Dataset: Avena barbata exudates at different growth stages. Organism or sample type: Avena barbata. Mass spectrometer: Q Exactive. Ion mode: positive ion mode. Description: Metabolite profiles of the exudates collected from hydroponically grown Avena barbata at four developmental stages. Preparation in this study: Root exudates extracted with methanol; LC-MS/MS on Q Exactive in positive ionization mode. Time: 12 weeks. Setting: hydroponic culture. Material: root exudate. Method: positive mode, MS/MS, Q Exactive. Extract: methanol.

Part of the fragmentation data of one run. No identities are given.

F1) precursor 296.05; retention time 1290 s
{"mz_values": [184.020, 240.082, 250.988, 88.077, 269.036, 72.931, 51.899], "intensity_values": [100, 62, 22, 17, 15, 3, 3]}

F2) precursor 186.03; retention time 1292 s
{"mz_values": [181.029, 163.019, 88.022, 104.993, 83.087, 128.954, 139.018, 142.069, 105.049, 121.008, 109.025], "intensity_values": [100, 94, 57, 42, 7, 3, 3, 3, 2, 2, 2]}

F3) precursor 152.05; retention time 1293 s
{"mz_values": [152.048, 88.107, 134.112, 59.074, 58.066, 89.110, 135.115, 89.061, 87.100, 59.050, 86.094, 133.128], "intensity_values": [100, 37, 26, 14, 11, 3, 3, 3, 1, 1, 1, 1]}

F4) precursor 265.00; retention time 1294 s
{"mz_values": [241.988, 223.978, 256.004, 212.872], "intensity_values": [100, 43, 31, 1]}

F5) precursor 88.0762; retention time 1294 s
{"mz_values": [88.077, 70.066, 72.082, 72.045], "intensity_values": [100, 25, 23, 7]}

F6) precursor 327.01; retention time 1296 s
{"mz_values": [98.985, 174.993, 251.001, 327.008], "intensity_values": [100, 57, 21, 3]}

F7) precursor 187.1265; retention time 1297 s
{"mz_values": [187.127, 88.022, 104.993, 181.029, 163.019, 83.087, 142.069, 105.049, 128.954, 182.033, 164.021, 109.102, 130.939, 55.055, 69.996, 107.933, 59.991], "intensity_values": [100, 77, 30, 14, 14, 10, 4, 2, 2, 2, 1, 1, 1, 1, 1, 1, 1]}

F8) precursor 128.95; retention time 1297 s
{"mz_values": [87.068, 62.983, 83.087, 70.041, 69.071, 55.055, 82.066, 88.076, 70.066, 76.997, 112.077, 84.045, 71.050, 98.104], "intensity_values": [100, 38, 16, 12, 12, 5, 4, 4, 3, 3, 3, 3, 2, 2]}

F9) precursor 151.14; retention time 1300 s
{"mz_values": [88.107, 134.112, 59.074, 58.066, 151.138, 89.061, 87.101, 89.110, 135.115, 133.128, 107.086, 59.050, 62.983], "intensity_values": [100, 71, 25, 17, 12, 12, 6, 4, 2, 2, 1, 1, 1]}

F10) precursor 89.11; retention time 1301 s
{"mz_values": [72.082, 72.045, 70.066, 73.085, 71.070], "intensity_values": [100, 27, 20, 3, 2]}

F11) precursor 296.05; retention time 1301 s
{"mz_values": [184.020, 240.083, 250.988, 88.077, 269.035, 128.954, 82.931, 133.150, 182.223, 59.050], "intensity_values": [100, 54, 27, 23, 18, 4, 4, 3, 3, 3]}

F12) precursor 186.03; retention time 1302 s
{"mz_values": [163.019, 181.029, 88.023, 104.993, 83.087, 128.954, 164.022, 121.009, 182.033, 139.020, 138.991, 142.069, 130.939], "intensity_values": [100, 91, 47, 40, 3, 3, 2, 2, 2, 2, 1, 1, 1]}

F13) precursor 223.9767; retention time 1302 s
{"mz_values": [149.024, 177.055, 94.031, 221.191, 61.053, 50.963], "intensity_values": [100, 35, 7, 7, 6, 5]}

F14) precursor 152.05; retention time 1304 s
{"mz_values": [152.048, 88.107, 134.112, 59.074, 58.066, 89.061, 89.110, 135.115, 87.101, 59.050, 62.983], "intensity_values": [100, 24, 17, 15, 10, 3, 3, 2, 1, 1, 1]}

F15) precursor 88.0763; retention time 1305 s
{"mz_values": [88.077, 70.066, 72.082, 72.045], "intensity_values": [100, 23, 20, 7]}

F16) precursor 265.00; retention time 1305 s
{"mz_values": [241.988, 223.978, 256.004, 100.077, 196.967, 190.074, 242.991, 219.175], "intensity_values": [100, 44, 32, 1, 1, 1, 1, 1]}

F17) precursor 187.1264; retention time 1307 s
{"mz_values": [187.127, 88.023, 104.993, 163.019, 181.029, 83.087, 142.069, 105.049, 164.022, 182.033, 128.954, 89.026, 121.009, 145.008, 89.010], "intensity_values": [100, 88, 34, 16, 13, 13, 6, 2, 2, 2, 2, 1, 1, 1, 1]}

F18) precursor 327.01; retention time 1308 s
{"mz_values": [98.985, 174.993, 251.001, 327.009], "intensity_values": [100, 68, 31, 4]}

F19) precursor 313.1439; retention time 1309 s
{"mz_values": [91.055, 149.024, 272.971, 92.059, 205.087, 150.027, 202.923], "intensity_values": [100, 52, 15, 4, 4, 3, 1]}

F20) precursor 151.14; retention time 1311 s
{"mz_values": [88.107, 134.112, 59.074, 58.066, 151.139, 89.061, 87.101, 89.110, 135.116, 59.050, 62.983], "intensity_values": [100, 86, 42, 27, 18, 16, 7, 3, 2, 2, 2]}

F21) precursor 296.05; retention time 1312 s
{"mz_values": [184.020, 240.083, 250.990, 269.036, 88.077, 128.954, 77.978, 77.095, 223.858, 148.898, 88.105, 60.037], "intensity_values": [100, 57, 27, 15, 9, 6, 4, 4, 4, 4, 3, 3]}

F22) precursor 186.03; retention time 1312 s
{"mz_values": [181.029, 163.019, 88.023, 104.993, 83.086, 128.954, 182.034, 139.019, 105.049, 88.077, 120.979, 121.009, 138.959, 182.125], "intensity_values": [100, 97, 49, 36, 6, 3, 2, 2, 2, 2, 2, 2, 2, 1]}

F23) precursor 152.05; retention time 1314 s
{"mz_values": [152.048, 59.074, 88.107, 58.066, 134.112, 89.061, 62.983, 89.110, 59.050, 135.115, 123.003, 87.100], "intensity_values": [100, 17, 15, 11, 10, 3, 1, 1, 1, 1, 1, 1]}

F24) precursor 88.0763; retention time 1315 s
{"mz_values": [88.077, 70.066, 72.082, 72.045], "intensity_values": [100, 22, 22, 7]}

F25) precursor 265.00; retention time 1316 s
{"mz_values": [241.988, 223.978, 256.004, 237.995], "intensity_values": [100, 46, 36, 2]}

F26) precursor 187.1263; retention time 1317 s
{"mz_values": [187.127, 88.022, 104.993, 181.029, 163.019, 83.087, 105.049, 142.069, 182.032, 128.954, 130.939, 78.053], "intensity_values": [100, 84, 31, 20, 16, 13, 6, 2, 2, 2, 2, 1]}

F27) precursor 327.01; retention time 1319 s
{"mz_values": [98.985, 174.993, 251.001, 327.009], "intensity_values": [100, 63, 26, 3]}

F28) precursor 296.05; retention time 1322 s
{"mz_values": [184.020, 240.083, 250.990, 88.077, 269.036, 293.719, 119.889, 132.849, 175.174, 112.928, 200.202, 111.908, 190.145, 59.890], "intensity_values": [100, 53, 26, 15, 14, 4, 4, 4, 3, 3, 3, 3, 3, 3]}

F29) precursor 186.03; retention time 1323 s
{"mz_values": [163.019, 181.029, 88.022, 104.993, 139.019, 121.009, 83.087, 130.939, 128.955, 142.069, 138.990, 164.023, 182.032, 59.003], "intensity_values": [100, 90, 49, 33, 5, 3, 3, 3, 2, 2, 2, 1, 1, 1]}

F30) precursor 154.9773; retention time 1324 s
{"mz_values": [149.973, 131.962, 154.978, 139.073, 59.074, 69.962, 95.061, 58.066, 71.941, 109.102, 73.077, 87.973, 67.055], "intensity_values": [100, 76, 11, 8, 7, 7, 7, 5, 3, 3, 2, 1, 1]}

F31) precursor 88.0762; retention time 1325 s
{"mz_values": [88.077, 70.066, 72.082, 72.045, 71.070], "intensity_values": [100, 25, 21, 8, 1]}

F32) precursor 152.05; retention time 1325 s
{"mz_values": [152.048, 59.074, 88.107, 58.066, 134.112, 89.061, 89.110, 135.116, 59.050, 93.071, 62.983, 84.890, 87.101], "intensity_values": [100, 17, 13, 10, 9, 2, 1, 1, 1, 1, 1, 1, 1]}

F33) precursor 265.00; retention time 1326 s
{"mz_values": [241.988, 223.978, 256.004, 196.967, 214.978, 219.175], "intensity_values": [100, 45, 32, 2, 1, 1]}

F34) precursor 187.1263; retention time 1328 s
{"mz_values": [187.127, 88.022, 104.993, 163.019, 181.029, 83.086, 105.049, 182.033, 142.069, 130.939, 164.022, 128.954, 89.026, 127.870, 109.102, 110.068, 59.991, 81.071], "intensity_values": [100, 82, 30, 17, 15, 12, 4, 2, 2, 2, 2, 2, 1, 1, 1, 1, 1, 1]}

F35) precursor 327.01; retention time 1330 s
{"mz_values": [98.985, 174.993, 251.001, 327.008, 116.995], "intensity_values": [100, 56, 20, 3, 1]}

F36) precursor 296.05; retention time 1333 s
{"mz_values": [184.020, 240.082, 269.036, 250.988, 88.077, 173.932, 81.039], "intensity_values": [100, 40, 17, 16, 15, 3, 3]}

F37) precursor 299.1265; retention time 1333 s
{"mz_values": [187.002, 130.939, 243.065, 153.014, 57.071, 128.954, 244.068, 124.145, 125.879, 62.947, 217.015, 59.062], "intensity_values": [100, 43, 17, 8, 4, 3, 1, 1, 1, 1, 1, 1]}

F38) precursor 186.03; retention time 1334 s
{"mz_values": [163.019, 181.029, 88.022, 104.993, 83.086, 121.008, 142.069, 139.019, 164.021, 128.954, 145.009, 130.939, 80.040, 120.979, 50.912], "intensity_values": [100, 94, 47, 32, 8, 3, 3, 2, 2, 2, 2, 1, 1, 1, 1]}

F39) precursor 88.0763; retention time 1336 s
{"mz_values": [88.077, 72.082, 70.066, 72.045], "intensity_values": [100, 24, 22, 7]}

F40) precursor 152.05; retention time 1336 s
{"mz_values": [152.048, 59.074, 58.066, 88.107, 134.112, 89.061, 62.983, 59.050, 87.100], "intensity_values": [100, 16, 11, 10, 8, 3, 1, 1, 1]}

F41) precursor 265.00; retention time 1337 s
{"mz_values": [241.988, 223.977, 256.004, 237.994, 196.966, 214.977], "intensity_values": [100, 48, 38, 2, 1, 1]}

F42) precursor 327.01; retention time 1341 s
{"mz_values": [98.985, 174.993, 251.001, 327.008], "intensity_values": [100, 58, 21, 3]}

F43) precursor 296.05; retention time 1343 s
{"mz_values": [184.020, 240.083, 250.989, 88.077, 269.036, 128.954, 164.923, 198.184, 178.977, 59.050, 216.770, 244.253, 151.158, 82.047, 87.045], "intensity_values": [100, 56, 30, 17, 7, 5, 4, 4, 4, 4, 4, 4, 3, 3, 3]}

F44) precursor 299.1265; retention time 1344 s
{"mz_values": [187.002, 130.939, 243.064, 153.014, 128.954, 57.071, 91.059, 249.049, 251.745, 184.135, 259.793, 81.955, 63.042], "intensity_values": [100, 45, 14, 9, 2, 2, 2, 2, 1, 1, 1, 1, 1]}

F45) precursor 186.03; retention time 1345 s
{"mz_values": [163.019, 181.029, 88.022, 104.993, 83.086, 164.023, 130.939, 182.033, 128.954, 145.008, 107.086, 139.019, 142.069, 121.008, 102.969, 103.035, 178.843, 64.054], "intensity_values": [100, 93, 48, 34, 5, 2, 2, 2, 2, 2, 2, 2, 2, 1, 1, 1, 1, 1]}

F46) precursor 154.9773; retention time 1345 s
{"mz_values": [149.973, 131.962, 58.066, 59.074, 154.978, 95.061, 139.073, 109.102, 69.962, 71.941, 110.988, 137.097, 67.055, 73.077, 85.077, 95.099, 114.122, 51.052], "intensity_values": [100, 69, 9, 9, 8, 7, 6, 5, 5, 2, 2, 1, 1, 1, 1, 1, 1, 1]}

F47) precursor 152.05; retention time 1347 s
{"mz_values": [152.048, 59.074, 58.066, 88.107, 134.112, 89.061, 59.050, 62.983], "intensity_values": [100, 14, 10, 8, 4, 2, 1, 1]}

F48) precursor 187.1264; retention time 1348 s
{"mz_values": [187.127, 88.022, 104.993, 181.029, 163.019, 83.086, 142.069, 105.049, 128.954, 164.022, 130.939, 182.032, 59.991, 55.055, 95.109, 58.975, 89.026, 123.891], "intensity_values": [100, 83, 25, 14, 14, 10, 5, 3, 2, 2, 2, 2, 1, 1, 1, 1, 1, 1]}

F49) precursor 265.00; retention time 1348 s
{"mz_values": [241.988, 223.978, 256.004, 237.994, 256.032, 219.175, 196.968], "intensity_values": [100, 48, 33, 2, 1, 1, 1]}

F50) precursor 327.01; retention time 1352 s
{"mz_values": [98.985, 174.993, 251.001, 327.010, 319.263], "intensity_values": [100, 59, 22, 4, 1]}

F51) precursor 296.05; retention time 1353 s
{"mz_values": [184.020, 240.083, 250.989, 269.036, 88.077, 101.061, 144.924, 245.107, 113.863, 71.087], "intensity_values": [100, 54, 33, 18, 18, 5, 4, 4, 4, 3]}
